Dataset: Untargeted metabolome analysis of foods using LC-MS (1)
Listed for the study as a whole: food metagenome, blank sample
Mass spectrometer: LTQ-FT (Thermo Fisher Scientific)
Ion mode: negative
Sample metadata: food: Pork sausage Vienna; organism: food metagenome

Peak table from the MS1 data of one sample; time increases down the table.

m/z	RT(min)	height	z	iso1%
628.578	11.43	2.2e4	-	-
276.832	11.43	2.0e4	-	-
286.861	11.43	1.6e4	-	-
842.954	11.43	1.4e4	-	-
163.845	11.43	1.2e4	-	-
617.154	11.46	3.2e4	-	-
516.609	11.46	3.1e4	-	-
820.425	11.46	3.1e4	-	-
594.625	11.46	3.0e4	-	-
500.635	11.46	2.7e4	-	-
568.623	11.46	2.7e4	-	-
992.982	11.46	2.3e4	-	-
564.586	11.46	1.9e4	-	-
891.039	11.46	1.8e4	-	-
890.884	11.48	3.2e4	-	-
326.759	11.48	3.0e4	-	-
460.648	11.48	3.0e4	-	-
808.399	11.48	3.0e4	-	-
572.617	11.48	2.8e4	-	-
394.747	11.48	2.6e4	-	-
830.363	11.48	2.5e4	-	-
458.650	11.48	2.4e4	-	-
468.679	11.48	2.3e4	-	-
898.917	11.48	2.1e4	-	-
596.623	11.48	2.1e4	-	-
462.645	11.48	1.8e4	-	-
723.042	11.51	3.4e4	-	-
425.130	11.51	3.1e4	-	-
828.931	11.51	2.4e4	-	-
284.775	11.51	2.3e4	-	-
840.956	11.51	2.3e4	-	-
596.533	11.51	2.3e4	-	-
443.140	11.51	1.8e4	-	-
906.859	11.54	3.4e4	-	-
667.081	11.54	3.1e4	-	-
789.174	11.54	2.9e4	-	-
552.425	11.54	2.8e4	-	-
781.001	11.54	2.4e4	-	-
837.216	11.54	2.1e4	-	-
725.039	11.56	3.0e4	-	-
